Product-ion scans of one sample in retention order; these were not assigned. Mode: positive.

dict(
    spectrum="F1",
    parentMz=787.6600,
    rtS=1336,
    ms2=[(184.0643, 1000), (185.0575, 223), (186.0826, 68), (768.7575, 63), (769.7950, 148)]
)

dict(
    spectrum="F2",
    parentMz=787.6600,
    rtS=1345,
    ms2=[(184.1054, 1000), (185.0997, 146), (186.0586, 45), (768.7059, 87), (769.7419, 103)]
)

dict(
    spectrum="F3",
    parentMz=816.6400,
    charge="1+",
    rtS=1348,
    ms2=[(184.0635, 1000), (185.0704, 279), (186.0820, 101), (685.5652, 24), (693.6194, 24), (757.7178, 37), (773.5567, 146), (798.7516, 35), (807.8534, 24)]
)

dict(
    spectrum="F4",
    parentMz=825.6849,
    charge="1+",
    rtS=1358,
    ms2=[(184.0396, 1000), (184.9910, 48), (642.6516, 23), (764.6859, 21), (765.6085, 143), (766.5927, 211), (795.4423, 59), (796.3647, 78), (807.6797, 142)]
)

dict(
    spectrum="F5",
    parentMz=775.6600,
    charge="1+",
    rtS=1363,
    ms2=[(184.0767, 1000), (185.0329, 192), (186.0502, 37), (756.7357, 145), (757.7274, 86)]
)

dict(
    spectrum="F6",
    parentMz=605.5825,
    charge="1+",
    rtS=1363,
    ms2=[(299.2596, 541), (300.2379, 22), (346.3205, 435), (569.6428, 31), (570.5915, 564), (586.8920, 31), (588.5099, 1000), (589.2672, 27)]
)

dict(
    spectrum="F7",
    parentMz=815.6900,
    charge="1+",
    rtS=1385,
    ms2=[(184.0692, 1000), (185.0371, 266), (186.0301, 103), (691.6610, 37), (755.7134, 22), (756.6362, 28), (785.5676, 24), (796.9608, 44), (797.7812, 315), (815.6971, 315)]
)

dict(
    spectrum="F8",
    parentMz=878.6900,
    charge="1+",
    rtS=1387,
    ms2=[(184.0606, 1000), (185.0638, 162), (186.0271, 40), (590.6384, 22), (591.5644, 26), (818.7134, 41), (819.7388, 58)]
)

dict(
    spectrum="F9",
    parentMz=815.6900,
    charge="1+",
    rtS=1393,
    ms2=[(184.0455, 1000), (185.0428, 268), (186.0235, 89), (797.0245, 30), (797.7701, 320)]
)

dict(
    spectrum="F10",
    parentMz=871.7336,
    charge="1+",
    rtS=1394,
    ms2=[(467.4914, 24), (527.3472, 49), (587.5374, 48), (658.7245, 36), (686.6974, 27), (687.9617, 72), (688.6144, 1000), (689.7455, 99), (708.5121, 25), (726.7160, 26), (748.6780, 23), (783.6893, 46), (806.7159, 25), (811.8999, 156), (812.7697, 749), (813.7426, 383), (819.4341, 24), (821.4409, 50), (822.3691, 34), (825.7839, 84), (828.1113, 104), (829.0107, 30), (835.8734, 81), (837.8179, 42), (841.9733, 40), (853.7455, 120), (854.8218, 121), (861.0220, 44)]
)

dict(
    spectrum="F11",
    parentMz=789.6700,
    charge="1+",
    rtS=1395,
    ms2=[(184.0933, 1000), (185.0320, 165), (186.0376, 21), (770.7286, 186), (771.7262, 68)]
)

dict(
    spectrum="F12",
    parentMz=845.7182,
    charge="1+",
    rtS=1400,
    ms2=[(184.1048, 228), (460.5132, 43), (461.4111, 41), (517.9884, 48), (521.6758, 80), (526.3665, 37), (530.2303, 240), (531.1158, 157), (544.2730, 36), (607.4220, 41), (613.7278, 65), (630.7217, 361), (631.7118, 186), (656.7603, 78), (662.6823, 38), (683.7114, 54), (754.4174, 109), (786.8179, 60), (787.8016, 88), (798.8840, 41), (806.5521, 93), (807.3002, 100), (809.7103, 64), (816.0251, 677), (816.7695, 291), (827.6755, 196), (836.4512, 1000), (837.2944, 611)]
)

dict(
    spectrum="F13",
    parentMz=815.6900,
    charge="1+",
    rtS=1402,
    ms2=[(184.0346, 1000), (185.0426, 279), (186.1336, 87), (796.8804, 21), (797.7526, 264)]
)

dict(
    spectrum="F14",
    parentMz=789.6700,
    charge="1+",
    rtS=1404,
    ms2=[(184.0480, 1000), (185.0348, 216), (186.0355, 53), (770.7581, 112), (771.8413, 135), (789.6625, 34)]
)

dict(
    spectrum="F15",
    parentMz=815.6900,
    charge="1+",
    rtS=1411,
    ms2=[(184.0392, 1000), (185.0356, 153), (186.0372, 57), (796.7355, 21), (797.7512, 204)]
)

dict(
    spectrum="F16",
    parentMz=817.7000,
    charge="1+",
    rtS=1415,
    ms2=[(184.0337, 1000), (185.0146, 286), (186.0161, 99), (503.4012, 28), (757.5362, 32), (774.7396, 37), (788.5047, 52), (798.8364, 20), (799.7336, 154)]
)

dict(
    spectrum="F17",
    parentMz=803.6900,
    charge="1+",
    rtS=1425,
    ms2=[(184.0480, 1000), (184.9606, 172), (186.0062, 26), (784.7170, 179), (785.7153, 83)]
)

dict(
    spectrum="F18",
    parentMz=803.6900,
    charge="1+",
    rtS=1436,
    ms2=[(184.0491, 1000), (185.0668, 149), (186.1518, 29), (784.8193, 114), (785.8077, 113)]
)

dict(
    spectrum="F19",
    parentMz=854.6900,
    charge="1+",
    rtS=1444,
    ms2=[(184.0518, 1000), (185.0581, 51), (592.5059, 21), (794.6731, 120), (795.6793, 164)]
)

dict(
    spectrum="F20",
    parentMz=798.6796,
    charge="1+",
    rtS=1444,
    ms2=[(124.9996, 23), (184.0729, 1000), (185.0766, 73), (250.2518, 34), (264.2679, 269), (278.2842, 24), (282.2770, 46), (615.6224, 26)]
)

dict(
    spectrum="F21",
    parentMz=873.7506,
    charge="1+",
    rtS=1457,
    ms2=[(184.1609, 83), (526.4590, 100), (557.5999, 111), (599.5494, 190), (613.5911, 62), (615.2495, 66), (633.7454, 72), (634.5392, 88), (635.5078, 552), (690.2765, 290), (690.8890, 167), (705.3726, 81), (711.7750, 129), (722.2672, 70), (743.4702, 105), (812.7007, 66), (813.7870, 244), (814.7196, 249), (815.8188, 197), (835.3611, 72), (837.8103, 272), (838.9327, 339), (843.8411, 85), (844.9858, 163), (854.8302, 120), (855.8956, 1000), (856.7186, 414), (865.2538, 204)]
)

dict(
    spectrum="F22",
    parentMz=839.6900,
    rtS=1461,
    ms2=[(146.9816, 89), (654.6150, 110), (655.6176, 405), (656.6216, 900), (779.6103, 303), (780.6129, 1000), (839.6879, 203)]
)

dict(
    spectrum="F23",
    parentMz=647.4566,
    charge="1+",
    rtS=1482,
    ms2=[(147.1168, 7), (189.1636, 8), (291.1143, 6), (347.1768, 41), (385.2290, 13), (403.2395, 12), (441.2914, 119), (442.2945, 14), (591.3959, 29), (647.4583, 1000)]
)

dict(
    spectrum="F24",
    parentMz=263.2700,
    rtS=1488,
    ms2=[(104.9919, 38), (132.1380, 1000)]
)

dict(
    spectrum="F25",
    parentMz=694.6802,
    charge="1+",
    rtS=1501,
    ms2=[(309.3094, 381), (310.3475, 39), (311.3187, 427), (337.3746, 30), (384.6501, 35), (385.4480, 57), (437.1638, 47), (438.3792, 30), (509.2984, 30), (564.4285, 32), (591.3167, 40), (609.3192, 45), (610.3419, 32), (618.5219, 86), (620.5269, 31), (633.4783, 34), (634.4621, 127), (635.4236, 58), (636.6458, 233), (637.4247, 50), (650.5291, 37), (651.2981, 34), (658.9940, 83), (659.7289, 38), (663.4397, 41), (676.6934, 1000), (677.5818, 259), (685.9664, 86)]
)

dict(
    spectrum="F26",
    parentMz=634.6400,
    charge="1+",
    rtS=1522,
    ms2=[(252.2682, 102), (253.2716, 120), (254.2749, 37), (264.2680, 758), (265.2712, 1000), (266.2741, 284), (282.2785, 193), (283.2820, 236), (284.2842, 68), (368.3878, 74), (369.3915, 37), (616.6356, 138), (634.6427, 53)]
)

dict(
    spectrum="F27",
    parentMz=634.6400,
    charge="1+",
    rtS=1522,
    ms2=[(264.3161, 379), (265.2917, 411), (266.2725, 167), (282.2630, 51), (283.3072, 49), (284.2730, 24), (368.4150, 33), (369.4144, 39), (603.7034, 72), (604.6525, 118), (615.6794, 550), (616.6287, 1000), (617.2875, 31), (634.6451, 145)]
)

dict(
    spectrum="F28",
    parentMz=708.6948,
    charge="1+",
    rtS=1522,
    ms2=[(323.2726, 49), (393.3564, 46), (409.2811, 65), (411.3679, 161), (452.4163, 42), (551.9001, 48), (576.6385, 37), (577.5521, 48), (607.5624, 60), (623.2832, 63), (632.7057, 614), (634.2913, 60), (647.4274, 59), (648.6330, 51), (649.4178, 59), (650.6754, 1000), (651.6584, 54), (652.3914, 94), (656.5979, 38), (662.8672, 92), (663.5620, 591), (665.5812, 45), (673.0453, 128), (673.7412, 47), (674.6401, 39), (676.6210, 62), (690.6853, 930), (691.6926, 243)]
)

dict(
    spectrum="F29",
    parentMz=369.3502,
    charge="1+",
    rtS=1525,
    ms2=[(109.0909, 138), (135.1465, 548), (147.1390, 475), (149.1678, 396), (161.1546, 656), (163.1645, 210), (175.1540, 448), (179.1968, 183), (189.1599, 576), (201.1652, 145), (203.1796, 595), (205.2012, 242), (215.1862, 428), (217.1908, 265), (219.2097, 364), (229.1864, 367), (233.2205, 689), (243.2084, 1000), (245.2545, 167), (247.2625, 262), (257.2354, 538), (259.2797, 624), (273.2393, 477), (285.2784, 161), (287.2652, 599), (299.2987, 145), (313.2955, 209), (351.1638, 175)]
)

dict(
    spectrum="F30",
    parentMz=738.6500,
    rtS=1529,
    ms2=[(263.2675, 28), (437.4275, 39), (438.4408, 101), (439.4681, 529), (440.4716, 1000), (441.4268, 761), (463.4485, 72), (464.4293, 190), (465.4164, 198), (466.4517, 29), (467.4296, 29), (491.4639, 41), (492.4655, 117), (493.4813, 114), (519.5032, 165), (520.5206, 610), (521.4841, 788), (548.5214, 64), (549.5109, 117), (551.5354, 34), (575.5966, 29), (576.5739, 107), (577.5356, 202), (605.5870, 27), (703.7044, 53), (720.6253, 102), (721.6906, 225), (738.6531, 185)]
)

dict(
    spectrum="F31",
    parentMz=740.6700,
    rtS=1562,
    ms2=[(439.4293, 271), (440.4200, 596), (441.3796, 425), (465.4515, 36), (466.3922, 95), (467.4320, 98), (468.4499, 49), (469.5193, 41), (493.4357, 40), (494.4438, 107), (495.4536, 120), (496.4318, 25), (497.5006, 22), (521.4782, 154), (522.5269, 537), (523.4988, 660), (550.5129, 79), (551.5232, 124), (578.5840, 30), (579.5801, 57), (704.7072, 105), (722.7419, 1000), (723.6703, 237), (740.6699, 81)]
)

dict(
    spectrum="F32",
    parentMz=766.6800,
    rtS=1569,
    ms2=[(263.2332, 28), (264.3140, 22), (465.5150, 88), (466.4751, 259), (467.5007, 609), (468.4929, 1000), (469.4731, 749), (470.1694, 24), (491.4935, 124), (492.5033, 333), (493.4838, 279), (494.4829, 34), (495.5314, 39), (519.5042, 111), (520.4966, 348), (521.5052, 370), (547.5751, 75), (548.5571, 271), (549.5522, 356), (551.6476, 24), (575.6074, 58), (576.5995, 205), (577.5847, 330), (604.6623, 47), (605.6188, 86), (731.7510, 49), (748.8712, 87), (749.7508, 293)]
)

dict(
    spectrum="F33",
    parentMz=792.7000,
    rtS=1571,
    ms2=[(491.4476, 190), (492.4960, 412), (493.4987, 533), (494.4997, 566), (495.4843, 448), (519.5211, 56), (520.4861, 98), (521.5202, 96), (522.6726, 32), (523.5464, 24), (545.5861, 24), (546.5511, 64), (547.6219, 67), (548.5410, 51), (549.6024, 53), (573.5839, 31), (574.5531, 121), (575.5926, 146), (576.5616, 46), (577.6761, 37), (601.6323, 100), (602.6318, 434), (603.6107, 548), (604.4736, 32), (756.6952, 55), (757.7983, 134), (774.7548, 342), (775.7919, 1000)]
)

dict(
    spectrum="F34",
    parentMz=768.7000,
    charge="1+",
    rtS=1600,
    ms2=[(467.5225, 367), (468.4952, 1000), (469.4925, 803), (493.4998, 160), (494.5098, 417), (495.5261, 498), (496.4891, 132), (497.5764, 120), (521.6009, 147), (522.5458, 417), (523.5347, 570), (524.5035, 70), (525.5568, 80), (549.5867, 81), (550.5754, 375), (551.5790, 552), (577.6238, 64), (578.6540, 279), (579.5758, 417), (732.8322, 76), (750.2089, 29), (750.8760, 608), (751.7922, 410)]
)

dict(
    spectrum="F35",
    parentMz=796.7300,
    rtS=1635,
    ms2=[(493.5269, 23), (494.5979, 63), (495.5374, 426), (496.5126, 1000), (497.5098, 824), (521.5662, 327), (522.5582, 744), (523.5414, 833), (524.5471, 229), (525.4924, 177), (549.5861, 145), (550.5745, 425), (551.5524, 504), (552.5571, 74), (553.5991, 63), (577.6243, 101), (578.6462, 442), (579.5979, 648), (606.6520, 30), (607.7439, 36), (778.8219, 178), (779.8876, 333), (796.7323, 260)]
)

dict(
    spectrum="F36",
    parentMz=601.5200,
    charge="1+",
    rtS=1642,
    ms2=[(135.0965, 95), (147.1231, 53), (149.1375, 115), (161.1790, 66), (163.1414, 137), (175.1688, 95), (177.2163, 95), (245.2779, 193), (247.3043, 124), (263.2608, 572), (264.2223, 132), (265.2802, 488), (301.3022, 94), (317.2920, 67), (319.3226, 1000), (320.2910, 284), (321.3233, 193), (335.2762, 54), (337.2919, 206), (338.3347, 69), (339.3446, 320), (509.5108, 103), (526.5305, 116), (527.5054, 283), (544.5251, 137), (545.5251, 283), (582.5367, 70), (583.4886, 79)]
)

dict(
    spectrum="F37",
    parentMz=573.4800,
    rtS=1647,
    ms2=[(131.0552, 38), (133.0990, 51), (135.0992, 51), (145.1662, 57), (147.1723, 62), (149.1126, 44), (159.1375, 63), (161.1311, 67), (173.1801, 70), (175.1198, 54), (187.1399, 40), (237.2508, 60), (239.2247, 111), (243.2377, 179), (261.2269, 213), (263.2769, 50), (299.2355, 134), (311.2996, 103), (313.2832, 684), (317.2494, 1000), (319.2930, 104), (333.2736, 101), (337.3275, 212), (339.3162, 65), (481.5067, 63), (499.5285, 156), (517.5141, 125), (555.5269, 59)]
)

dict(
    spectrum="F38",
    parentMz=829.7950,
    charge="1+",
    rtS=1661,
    ms2=[(95.0850, 77), (109.1006, 42), (111.1159, 26), (121.1009, 27), (123.1165, 25), (135.1159, 31), (225.2201, 92), (254.2867, 21), (272.2948, 86), (523.4707, 526), (570.5454, 1000)]
)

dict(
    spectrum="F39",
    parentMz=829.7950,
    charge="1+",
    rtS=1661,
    ms2=[(523.5759, 404), (570.0375, 103), (570.6665, 1000), (812.9019, 71)]
)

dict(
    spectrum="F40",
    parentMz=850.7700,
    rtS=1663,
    ms2=[(549.5739, 318), (550.5887, 1000), (551.5405, 969), (552.6050, 23), (575.5754, 134), (576.5849, 451), (577.5742, 660), (578.5615, 348), (579.5576, 393), (603.6328, 57), (604.6180, 227), (605.6038, 306), (815.9816, 23), (832.9391, 47), (833.8415, 385)]
)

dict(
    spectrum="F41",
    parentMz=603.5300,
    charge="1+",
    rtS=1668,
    ms2=[(247.3079, 246), (263.3235, 293), (264.2858, 280), (265.3280, 1000), (266.3177, 278), (301.3237, 47), (302.3595, 47), (319.3241, 467), (320.3409, 553), (321.3515, 325), (322.3821, 97), (337.3597, 81), (338.3660, 96), (339.3728, 361), (340.3729, 172), (341.3789, 43), (510.5963, 103), (511.5730, 47), (528.5769, 361), (529.5529, 177), (545.5635, 43), (546.5771, 369), (547.5399, 129), (584.6138, 117)]
)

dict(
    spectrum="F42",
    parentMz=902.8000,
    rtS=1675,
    ms2=[(577.5106, 38), (578.5361, 60), (579.5711, 49), (599.5873, 34), (600.5724, 123), (601.5638, 245), (602.5590, 392), (603.5507, 493), (604.5815, 280), (605.5720, 263), (606.5729, 34), (607.6447, 37), (628.5910, 62), (629.5620, 76), (866.8116, 23), (867.8297, 105), (884.9447, 229), (885.8424, 1000)]
)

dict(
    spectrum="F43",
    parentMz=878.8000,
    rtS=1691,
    ms2=[(577.9404, 548), (578.6884, 1000), (579.4316, 433), (580.4388, 37), (604.1045, 445), (604.7444, 508), (605.4836, 278), (606.4807, 29), (860.9664, 157), (861.8807, 104)]
)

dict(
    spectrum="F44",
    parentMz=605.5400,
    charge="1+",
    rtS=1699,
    ms2=[(319.3393, 323), (320.3381, 450), (321.3841, 692), (322.3943, 605), (339.3944, 630), (340.3883, 801), (341.3864, 358), (530.6044, 1000), (531.6246, 222), (548.6343, 297)]
)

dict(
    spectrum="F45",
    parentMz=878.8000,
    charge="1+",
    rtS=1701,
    ms2=[(575.6001, 40), (576.6175, 117), (577.6081, 396), (578.5894, 1000), (579.5719, 948), (580.5802, 138), (581.5828, 132), (603.6154, 145), (604.6275, 578), (605.6091, 634), (861.8018, 316)]
)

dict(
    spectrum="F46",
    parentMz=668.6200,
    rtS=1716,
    ms2=[(283.3403, 119), (311.3299, 129), (369.4156, 424), (370.3948, 1000), (371.4244, 697), (650.7214, 91), (651.6558, 116)]
)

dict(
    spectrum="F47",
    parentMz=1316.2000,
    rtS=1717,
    ms2=[(591.5242, 61), (594.6175, 394), (623.2980, 58), (643.7087, 53), (645.4830, 66), (648.3616, 191), (733.8157, 127), (767.3004, 216), (793.2877, 347), (819.6346, 130), (948.1367, 159), (991.5461, 65), (1018.2585, 248), (1053.8457, 57), (1059.9843, 60), (1069.7777, 106), (1085.5304, 127), (1173.8082, 175), (1258.6228, 80), (1265.1703, 217), (1267.9587, 259), (1271.3114, 192), (1280.5745, 209), (1282.0657, 133), (1283.8986, 62), (1287.5071, 234), (1298.4968, 1000), (1299.3035, 439)]
)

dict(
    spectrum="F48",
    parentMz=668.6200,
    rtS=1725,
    ms2=[(283.2107, 268), (287.1421, 22), (301.3353, 21), (311.3828, 225), (312.2906, 45), (342.9285, 28), (369.3976, 444), (370.3545, 1000), (371.3462, 729), (563.1077, 21), (581.3458, 31), (608.5186, 28), (610.3760, 31), (611.5214, 27), (632.9835, 22), (650.6529, 212), (651.6448, 170), (660.3555, 21)]
)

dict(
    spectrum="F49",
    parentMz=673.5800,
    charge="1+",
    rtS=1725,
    ms2=[(303.3275, 1000), (304.2722, 744), (305.2563, 52)]
)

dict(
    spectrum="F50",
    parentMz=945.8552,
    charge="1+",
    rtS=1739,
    ms2=[(573.7780, 41), (575.6700, 50), (576.5479, 83), (577.6268, 41), (578.6166, 49), (601.4799, 57), (602.6221, 89), (603.6943, 207), (604.6840, 242), (605.6721, 50), (623.4991, 66), (645.6138, 362), (646.7347, 514), (647.6505, 118), (648.7824, 118), (663.5499, 62), (671.6537, 138), (672.7095, 141), (673.4954, 43), (860.6896, 81), (884.8522, 106), (885.9048, 286), (886.9141, 43), (910.9807, 68), (927.0270, 77), (927.9368, 207), (928.9138, 291), (945.8498, 1000)]
)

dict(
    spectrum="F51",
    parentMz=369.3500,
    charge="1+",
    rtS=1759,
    ms2=[(109.1379, 117), (135.1504, 523), (147.1599, 462), (149.1472, 368), (161.1585, 644), (163.1709, 197), (175.1821, 409), (179.1943, 157), (189.1861, 507), (201.2030, 154), (203.2145, 553), (205.2063, 221), (215.1991, 390), (217.1889, 196), (219.2177, 334), (229.2319, 307), (233.2559, 649), (243.2236, 1000), (245.2684, 179), (247.2524, 252), (257.2389, 602), (259.2564, 544), (271.2551, 107), (273.2642, 401), (285.2578, 166), (287.2748, 625), (299.3049, 119), (313.2861, 178)]
)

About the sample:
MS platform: LTQ Velos ETD
Run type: pooled QC
Method: LC-MS/MS lipidomics positive mode
Project: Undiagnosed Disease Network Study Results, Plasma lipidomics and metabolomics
